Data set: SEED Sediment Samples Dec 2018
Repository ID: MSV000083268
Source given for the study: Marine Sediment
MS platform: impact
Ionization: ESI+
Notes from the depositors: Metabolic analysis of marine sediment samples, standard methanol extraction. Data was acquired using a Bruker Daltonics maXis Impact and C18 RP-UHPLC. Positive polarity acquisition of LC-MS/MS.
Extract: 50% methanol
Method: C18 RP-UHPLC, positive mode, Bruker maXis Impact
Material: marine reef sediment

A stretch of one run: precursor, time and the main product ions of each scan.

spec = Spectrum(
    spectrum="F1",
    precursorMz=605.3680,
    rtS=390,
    m_z=[307.259, 602.365, 605.368],
    RelativeIntensity=[5, 4, 100]
)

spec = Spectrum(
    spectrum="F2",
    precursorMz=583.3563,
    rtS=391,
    m_z=[80.947, 89.054, 128.954, 307.264, 580.349, 580.841, 583.354],
    RelativeIntensity=[3, 4, 4, 12, 5, 4, 100]
)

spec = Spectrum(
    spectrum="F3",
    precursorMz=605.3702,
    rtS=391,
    m_z=[89.058, 90.974, 200.952, 307.262, 308.263, 602.366, 602.859, 603.362, 605.368],
    RelativeIntensity=[3, 2, 5, 9, 3, 3, 3, 3, 100]
)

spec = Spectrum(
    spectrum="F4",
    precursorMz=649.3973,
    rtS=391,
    m_z=[307.262, 318.240, 583.355, 583.855, 646.383, 646.472, 646.893, 647.389, 647.467, 649.394],
    RelativeIntensity=[10, 2, 3, 3, 6, 2, 3, 3, 3, 100]
)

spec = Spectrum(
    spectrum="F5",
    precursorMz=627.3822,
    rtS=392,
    m_z=[245.221, 263.239, 289.944, 307.264, 308.267, 561.840, 569.286, 624.036, 624.375, 624.877, 625.034, 625.357, 625.399, 627.385],
    RelativeIntensity=[2, 2, 2, 8, 5, 3, 2, 24, 4, 2, 3, 2, 3, 100]
)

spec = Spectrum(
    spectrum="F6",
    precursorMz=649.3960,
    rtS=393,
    m_z=[307.267, 318.245, 583.357, 646.370, 646.718, 649.395],
    RelativeIntensity=[5, 3, 4, 4, 4, 100]
)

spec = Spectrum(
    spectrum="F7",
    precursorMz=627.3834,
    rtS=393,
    m_z=[307.267, 542.004, 624.036, 624.373, 625.042, 627.382],
    RelativeIntensity=[7, 5, 49, 7, 9, 100]
)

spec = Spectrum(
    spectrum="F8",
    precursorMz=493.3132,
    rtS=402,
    m_z=[220.935, 493.313],
    RelativeIntensity=[6, 100]
)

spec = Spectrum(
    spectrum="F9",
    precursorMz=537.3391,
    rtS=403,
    m_z=[262.916, 307.258, 343.222, 537.341],
    RelativeIntensity=[16, 19, 15, 100]
)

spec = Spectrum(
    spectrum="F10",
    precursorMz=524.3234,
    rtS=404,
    m_z=[184.074, 307.262, 308.259, 524.324],
    RelativeIntensity=[9, 6, 4, 100]
)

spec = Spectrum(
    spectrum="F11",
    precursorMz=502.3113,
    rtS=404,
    m_z=[133.088, 177.112, 307.261, 485.309, 502.309],
    RelativeIntensity=[4, 4, 5, 5, 100]
)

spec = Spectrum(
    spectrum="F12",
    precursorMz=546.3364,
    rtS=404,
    m_z=[128.953, 194.937, 218.919, 307.264, 371.164, 373.163, 546.336],
    RelativeIntensity=[8, 6, 6, 7, 22, 6, 100]
)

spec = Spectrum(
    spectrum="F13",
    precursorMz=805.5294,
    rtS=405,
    m_z=[803.518, 805.530],
    RelativeIntensity=[1, 100]
)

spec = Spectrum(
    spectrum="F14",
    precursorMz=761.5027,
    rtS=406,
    m_z=[759.485, 761.503],
    RelativeIntensity=[1, 100]
)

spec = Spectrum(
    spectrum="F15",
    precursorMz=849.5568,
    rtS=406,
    m_z=[226.951, 847.534, 849.555],
    RelativeIntensity=[1, 1, 100]
)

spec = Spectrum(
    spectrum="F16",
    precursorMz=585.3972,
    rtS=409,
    m_z=[200.955, 227.198, 262.920, 582.368, 583.385, 585.398],
    RelativeIntensity=[2, 2, 4, 6, 3, 100]
)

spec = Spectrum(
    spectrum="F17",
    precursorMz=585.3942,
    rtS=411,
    m_z=[133.091, 227.197, 307.259, 582.382, 583.388, 585.397],
    RelativeIntensity=[2, 3, 2, 1, 2, 100]
)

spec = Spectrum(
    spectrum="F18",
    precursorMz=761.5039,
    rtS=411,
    m_z=[759.476, 761.502],
    RelativeIntensity=[5, 100]
)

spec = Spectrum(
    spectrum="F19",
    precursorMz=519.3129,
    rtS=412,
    m_z=[89.059, 124.077, 227.199, 228.208, 453.271, 517.309, 517.363, 519.313],
    RelativeIntensity=[2, 1, 12, 2, 1, 1, 1, 100]
)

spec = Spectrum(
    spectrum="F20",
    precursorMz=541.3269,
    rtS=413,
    m_z=[90.976, 200.951, 227.198, 228.202, 431.767, 475.289, 475.788, 539.307, 539.350, 541.327],
    RelativeIntensity=[1, 4, 10, 2, 2, 8, 3, 1, 2, 100]
)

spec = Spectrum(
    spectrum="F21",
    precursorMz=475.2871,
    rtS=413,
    m_z=[89.060, 133.086, 227.200, 228.205, 229.204, 472.779, 473.343, 475.287],
    RelativeIntensity=[2, 1, 17, 3, 1, 1, 1, 100]
)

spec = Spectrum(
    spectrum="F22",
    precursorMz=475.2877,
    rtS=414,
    m_z=[200.950, 227.199, 228.202, 301.143, 409.749, 472.282, 473.347, 475.286],
    RelativeIntensity=[1, 18, 3, 1, 1, 1, 3, 100]
)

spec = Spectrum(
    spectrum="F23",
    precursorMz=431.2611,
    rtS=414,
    m_z=[89.060, 139.050, 152.061, 158.964, 161.064, 196.085, 218.095, 227.200, 228.204, 428.252, 428.753, 429.267, 429.313, 431.261],
    RelativeIntensity=[5, 3, 3, 2, 3, 4, 4, 64, 7, 3, 5, 3, 5, 100]
)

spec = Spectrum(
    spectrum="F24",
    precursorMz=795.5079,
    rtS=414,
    m_z=[795.508],
    RelativeIntensity=[100]
)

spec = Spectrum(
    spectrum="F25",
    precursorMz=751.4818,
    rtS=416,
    m_z=[619.403, 751.482],
    RelativeIntensity=[1, 100]
)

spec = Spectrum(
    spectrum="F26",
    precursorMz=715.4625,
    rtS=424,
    m_z=[158.960, 712.429, 712.933, 713.432, 715.462],
    RelativeIntensity=[2, 13, 8, 4, 100]
)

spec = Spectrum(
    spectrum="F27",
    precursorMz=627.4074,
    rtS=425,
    m_z=[216.922, 288.920, 560.025, 624.032, 624.878, 625.036, 627.407],
    RelativeIntensity=[2, 2, 2, 11, 2, 3, 100]
)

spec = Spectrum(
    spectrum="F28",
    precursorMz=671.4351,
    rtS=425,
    m_z=[200.950, 226.949, 668.401, 668.905, 669.399, 671.433],
    RelativeIntensity=[4, 2, 15, 5, 4, 100]
)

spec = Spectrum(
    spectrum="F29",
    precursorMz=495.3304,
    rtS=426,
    m_z=[90.976, 120.966, 153.087, 158.963, 171.099, 251.031, 251.065, 252.069, 253.073, 363.190, 364.196, 381.167, 493.292, 495.331],
    RelativeIntensity=[6, 13, 4, 7, 31, 3, 100, 11, 5, 31, 4, 10, 30, 92]
)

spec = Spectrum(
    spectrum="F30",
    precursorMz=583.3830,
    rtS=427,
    m_z=[200.950, 581.358, 583.382],
    RelativeIntensity=[6, 5, 100]
)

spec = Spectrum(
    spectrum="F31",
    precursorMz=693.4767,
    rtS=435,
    m_z=[200.948, 216.922, 226.951, 693.476],
    RelativeIntensity=[3, 8, 9, 100]
)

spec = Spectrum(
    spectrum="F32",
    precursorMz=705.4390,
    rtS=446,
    m_z=[200.953, 226.951, 227.202, 362.927, 644.013, 703.446, 705.442],
    RelativeIntensity=[4, 8, 4, 4, 8, 5, 100]
)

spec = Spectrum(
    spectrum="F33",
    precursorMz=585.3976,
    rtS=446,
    m_z=[128.952, 262.919, 585.395],
    RelativeIntensity=[5, 3, 100]
)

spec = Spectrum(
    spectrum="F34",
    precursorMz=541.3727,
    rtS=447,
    m_z=[200.951, 539.327, 541.371],
    RelativeIntensity=[8, 3, 100]
)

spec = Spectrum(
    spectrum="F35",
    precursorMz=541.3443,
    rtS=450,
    m_z=[200.951, 425.285, 541.344],
    RelativeIntensity=[7, 2, 100]
)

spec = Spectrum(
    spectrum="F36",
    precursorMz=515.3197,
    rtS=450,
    m_z=[128.954, 403.161, 515.319],
    RelativeIntensity=[7, 5, 100]
)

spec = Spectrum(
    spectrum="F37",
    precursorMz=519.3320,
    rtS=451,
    m_z=[451.297, 519.332],
    RelativeIntensity=[2, 100]
)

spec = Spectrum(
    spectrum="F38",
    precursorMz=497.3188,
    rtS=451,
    m_z=[90.976, 226.952, 497.318],
    RelativeIntensity=[1, 1, 100]
)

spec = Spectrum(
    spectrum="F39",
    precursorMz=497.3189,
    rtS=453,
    m_z=[128.952, 158.964, 226.952, 497.318],
    RelativeIntensity=[5, 11, 7, 100]
)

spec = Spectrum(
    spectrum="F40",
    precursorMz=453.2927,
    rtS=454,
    m_z=[103.074, 451.304, 453.293],
    RelativeIntensity=[1, 3, 100]
)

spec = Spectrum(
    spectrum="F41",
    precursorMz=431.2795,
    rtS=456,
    m_z=[90.977, 158.963, 226.947, 311.294, 431.279],
    RelativeIntensity=[6, 8, 2, 2, 100]
)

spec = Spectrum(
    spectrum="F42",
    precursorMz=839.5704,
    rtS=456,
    m_z=[226.951, 839.571],
    RelativeIntensity=[1, 100]
)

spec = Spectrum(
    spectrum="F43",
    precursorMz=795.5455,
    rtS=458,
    m_z=[795.545],
    RelativeIntensity=[100]
)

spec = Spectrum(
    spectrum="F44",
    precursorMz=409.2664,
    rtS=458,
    m_z=[409.269, 409.766],
    RelativeIntensity=[100, 37]
)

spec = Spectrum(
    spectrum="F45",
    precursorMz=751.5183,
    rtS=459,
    m_z=[751.518],
    RelativeIntensity=[100]
)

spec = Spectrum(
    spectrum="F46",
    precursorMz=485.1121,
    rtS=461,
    m_z=[265.083, 485.112],
    RelativeIntensity=[6, 100]
)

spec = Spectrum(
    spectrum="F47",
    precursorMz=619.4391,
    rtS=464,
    m_z=[393.971, 415.973, 475.993, 477.989, 540.005, 558.017, 619.439],
    RelativeIntensity=[1, 1, 1, 1, 3, 1, 100]
)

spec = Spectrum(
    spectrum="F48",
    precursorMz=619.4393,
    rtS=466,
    m_z=[331.954, 351.961, 353.954, 393.968, 413.972, 415.977, 455.989, 457.984, 475.994, 477.989, 540.005, 541.006, 558.016, 619.439],
    RelativeIntensity=[3, 2, 2, 6, 2, 3, 5, 2, 6, 9, 29, 2, 9, 100]
)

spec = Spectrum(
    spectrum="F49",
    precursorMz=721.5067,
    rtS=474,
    m_z=[174.953, 200.955, 226.952, 307.262, 336.926, 437.193, 721.507],
    RelativeIntensity=[1, 1, 1, 2, 1, 1, 100]
)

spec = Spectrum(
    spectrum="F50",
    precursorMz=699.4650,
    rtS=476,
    m_z=[158.960, 226.948, 633.453, 697.459, 699.466],
    RelativeIntensity=[4, 10, 10, 6, 100]
)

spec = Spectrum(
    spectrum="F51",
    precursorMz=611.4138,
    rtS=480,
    m_z=[200.951, 218.917, 226.953, 336.925, 611.412],
    RelativeIntensity=[28, 3, 3, 7, 100]
)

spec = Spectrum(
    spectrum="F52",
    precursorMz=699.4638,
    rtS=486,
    m_z=[128.954, 158.967, 226.950, 232.911, 254.898, 699.464],
    RelativeIntensity=[4, 4, 17, 4, 6, 100]
)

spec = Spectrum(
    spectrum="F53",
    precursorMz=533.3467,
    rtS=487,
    m_z=[128.951, 200.952, 531.375, 533.346],
    RelativeIntensity=[4, 9, 5, 100]
)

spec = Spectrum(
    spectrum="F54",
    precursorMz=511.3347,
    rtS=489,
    m_z=[90.977, 200.954, 256.267, 511.332],
    RelativeIntensity=[2, 2, 2, 100]
)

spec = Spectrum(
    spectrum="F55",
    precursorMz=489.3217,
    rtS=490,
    m_z=[90.975, 128.952, 216.919, 226.952, 487.355, 489.321],
    RelativeIntensity=[3, 2, 2, 2, 2, 100]
)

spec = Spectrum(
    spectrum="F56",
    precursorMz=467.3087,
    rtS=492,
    m_z=[467.308],
    RelativeIntensity=[100]
)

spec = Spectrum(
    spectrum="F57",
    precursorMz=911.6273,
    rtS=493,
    m_z=[200.962, 226.950, 378.915, 911.627],
    RelativeIntensity=[2, 11, 2, 100]
)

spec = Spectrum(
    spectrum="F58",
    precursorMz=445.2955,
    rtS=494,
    m_z=[443.333, 445.295],
    RelativeIntensity=[4, 100]
)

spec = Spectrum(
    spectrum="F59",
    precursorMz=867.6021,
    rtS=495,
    m_z=[158.963, 216.919, 226.952, 336.925, 867.604],
    RelativeIntensity=[1, 1, 2, 1, 100]
)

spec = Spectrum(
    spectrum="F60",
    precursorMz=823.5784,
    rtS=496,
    m_z=[216.922, 226.951, 823.576],
    RelativeIntensity=[1, 1, 100]
)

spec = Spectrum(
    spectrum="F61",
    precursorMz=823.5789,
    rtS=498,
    m_z=[216.924, 301.210, 309.274, 823.577],
    RelativeIntensity=[4, 4, 2, 100]
)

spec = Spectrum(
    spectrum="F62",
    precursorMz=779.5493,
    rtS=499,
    m_z=[128.954, 158.964, 200.951, 226.950, 227.201, 309.275, 310.926, 368.885, 776.523, 777.502, 779.550],
    RelativeIntensity=[1, 1, 2, 1, 1, 1, 1, 1, 1, 1, 100]
)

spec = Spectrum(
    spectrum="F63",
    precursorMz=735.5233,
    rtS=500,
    m_z=[735.523],
    RelativeIntensity=[100]
)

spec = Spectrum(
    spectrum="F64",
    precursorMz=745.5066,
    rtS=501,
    m_z=[200.950, 216.924, 226.952, 336.924, 745.508],
    RelativeIntensity=[5, 1, 2, 2, 100]
)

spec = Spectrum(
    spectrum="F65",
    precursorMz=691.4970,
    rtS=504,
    m_z=[200.954, 216.924, 226.950, 691.500],
    RelativeIntensity=[4, 12, 19, 100]
)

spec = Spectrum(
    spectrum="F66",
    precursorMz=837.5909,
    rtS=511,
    m_z=[158.962, 200.951, 226.952, 227.202, 294.942, 430.912, 837.594],
    RelativeIntensity=[15, 10, 42, 5, 5, 13, 100]
)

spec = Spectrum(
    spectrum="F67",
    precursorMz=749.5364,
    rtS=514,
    m_z=[158.962, 216.923, 226.948, 284.901, 352.898, 749.541],
    RelativeIntensity=[7, 11, 12, 3, 4, 100]
)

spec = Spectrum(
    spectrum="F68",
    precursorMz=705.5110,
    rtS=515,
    m_z=[128.952, 158.962, 174.951, 200.952, 226.951, 232.910, 362.923, 368.893, 702.500, 705.511],
    RelativeIntensity=[5, 11, 5, 6, 23, 7, 11, 4, 4, 100]
)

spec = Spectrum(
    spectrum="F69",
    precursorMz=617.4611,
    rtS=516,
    m_z=[289.941, 311.945, 331.951, 333.946, 393.967, 413.980, 415.967, 455.988, 457.984, 475.994, 477.990, 540.005, 558.015, 617.460],
    RelativeIntensity=[1, 1, 1, 1, 3, 1, 1, 1, 1, 2, 3, 9, 3, 100]
)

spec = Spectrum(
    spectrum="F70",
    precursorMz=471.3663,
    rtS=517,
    m_z=[64.977, 90.976, 200.951, 469.347, 471.364],
    RelativeIntensity=[4, 4, 10, 16, 100]
)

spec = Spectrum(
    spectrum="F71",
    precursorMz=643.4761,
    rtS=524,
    m_z=[174.950, 640.456, 641.430, 643.473],
    RelativeIntensity=[4, 4, 16, 100]
)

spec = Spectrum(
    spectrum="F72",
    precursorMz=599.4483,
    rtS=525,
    m_z=[200.952, 201.951, 336.923, 596.596, 597.396, 597.437, 599.450],
    RelativeIntensity=[22, 2, 3, 6, 3, 7, 100]
)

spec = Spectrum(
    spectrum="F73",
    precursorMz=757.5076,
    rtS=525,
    m_z=[158.963, 200.951, 216.921, 226.949, 352.899, 420.907, 755.530, 757.510],
    RelativeIntensity=[7, 10, 18, 22, 14, 8, 6, 100]
)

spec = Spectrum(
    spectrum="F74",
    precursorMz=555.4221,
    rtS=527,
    m_z=[90.977, 158.963, 216.920, 226.950, 553.255, 553.378, 555.422],
    RelativeIntensity=[8, 20, 18, 15, 5, 5, 100]
)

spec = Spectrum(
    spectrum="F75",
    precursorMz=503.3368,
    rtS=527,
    m_z=[158.963, 184.887, 252.874, 500.361, 501.371, 503.338],
    RelativeIntensity=[5, 23, 11, 7, 9, 100]
)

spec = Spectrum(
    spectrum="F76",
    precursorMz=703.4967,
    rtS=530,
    m_z=[158.963, 174.950, 226.950, 294.861, 362.927, 370.881, 644.006, 700.475, 703.495],
    RelativeIntensity=[7, 1, 14, 1, 2, 2, 1, 2, 100]
)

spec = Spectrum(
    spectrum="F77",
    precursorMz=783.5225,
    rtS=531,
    m_z=[90.977, 158.963, 174.952, 200.950, 216.921, 226.951, 252.875, 310.832, 310.929, 378.910, 446.904, 783.523],
    RelativeIntensity=[6, 12, 14, 14, 7, 25, 6, 5, 6, 11, 7, 100]
)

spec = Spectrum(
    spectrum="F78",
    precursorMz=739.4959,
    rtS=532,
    m_z=[200.951, 216.921, 226.951, 329.240, 336.923, 667.362, 708.458, 737.489, 739.498],
    RelativeIntensity=[19, 4, 9, 6, 4, 4, 12, 4, 100]
)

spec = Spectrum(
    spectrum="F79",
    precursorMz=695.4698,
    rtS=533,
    m_z=[158.964, 200.953, 216.922, 218.921, 226.951, 352.916, 362.923, 664.436, 664.944, 693.448, 695.472],
    RelativeIntensity=[10, 9, 16, 7, 31, 3, 4, 13, 6, 11, 100]
)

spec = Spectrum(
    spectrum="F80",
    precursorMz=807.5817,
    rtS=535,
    m_z=[90.976, 158.964, 200.952, 216.916, 226.951, 264.933, 336.927, 807.580],
    RelativeIntensity=[2, 3, 7, 3, 7, 2, 2, 100]
)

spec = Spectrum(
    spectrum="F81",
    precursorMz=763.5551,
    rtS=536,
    m_z=[90.976, 158.964, 200.952, 216.924, 218.917, 226.950, 352.901, 354.890, 378.918, 420.880, 763.554],
    RelativeIntensity=[1, 1, 1, 3, 1, 3, 1, 1, 1, 1, 100]
)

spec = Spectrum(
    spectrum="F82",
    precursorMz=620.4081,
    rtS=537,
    m_z=[289.943, 331.956, 351.962, 373.962, 393.971, 413.979, 415.971, 455.989, 475.991, 477.989, 540.005, 541.007, 558.017, 620.417],
    RelativeIntensity=[7, 10, 9, 7, 22, 11, 6, 12, 21, 37, 100, 12, 23, 6]
)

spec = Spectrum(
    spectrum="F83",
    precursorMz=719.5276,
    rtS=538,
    m_z=[174.951, 320.861, 719.528],
    RelativeIntensity=[1, 1, 100]
)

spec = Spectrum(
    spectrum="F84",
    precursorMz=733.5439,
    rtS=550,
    m_z=[90.977, 158.963, 200.950, 216.921, 226.954, 254.895, 362.928, 731.478, 733.543],
    RelativeIntensity=[6, 8, 9, 5, 6, 4, 3, 4, 100]
)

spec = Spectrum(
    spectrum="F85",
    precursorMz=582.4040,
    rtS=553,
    m_z=[128.957, 184.891, 216.932, 242.843, 252.875, 310.832, 582.401],
    RelativeIntensity=[5, 10, 5, 7, 13, 12, 100]
)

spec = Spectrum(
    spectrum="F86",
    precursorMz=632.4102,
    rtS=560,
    m_z=[158.963, 200.953, 216.920, 226.876, 226.952, 252.875, 294.862, 362.851, 568.574, 632.413],
    RelativeIntensity=[20, 5, 4, 7, 39, 4, 9, 9, 8, 100]
)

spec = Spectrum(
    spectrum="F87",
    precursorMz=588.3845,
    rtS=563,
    m_z=[140.067, 158.961, 184.889, 190.923, 200.951, 216.918, 226.953, 227.200, 252.877, 320.862, 588.385],
    RelativeIntensity=[2, 2, 4, 3, 7, 3, 3, 4, 6, 2, 100]
)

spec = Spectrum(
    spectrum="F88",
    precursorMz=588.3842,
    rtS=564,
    m_z=[158.961, 184.889, 190.920, 200.950, 216.922, 226.948, 252.877, 320.872, 588.384],
    RelativeIntensity=[6, 5, 4, 16, 11, 5, 6, 4, 100]
)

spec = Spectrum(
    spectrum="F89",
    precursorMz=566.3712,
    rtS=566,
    m_z=[90.976, 158.962, 184.885, 226.874, 226.950, 227.957, 252.872, 284.297, 294.866, 311.293, 563.379, 566.371],
    RelativeIntensity=[8, 18, 3, 2, 30, 2, 3, 2, 3, 1, 2, 100]
)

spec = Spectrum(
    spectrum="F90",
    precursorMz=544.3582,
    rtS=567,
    m_z=[64.978, 90.976, 158.961, 184.890, 200.950, 216.920, 226.878, 226.952, 252.877, 294.864, 320.862, 544.359],
    RelativeIntensity=[2, 3, 3, 5, 11, 5, 4, 2, 6, 5, 5, 100]
)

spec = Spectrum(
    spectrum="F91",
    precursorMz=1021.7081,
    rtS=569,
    m_z=[158.963, 200.953, 216.923, 226.950, 294.936, 378.918, 420.883, 430.910, 614.860, 1021.702],
    RelativeIntensity=[4, 1, 1, 6, 1, 2, 1, 1, 1, 100]
)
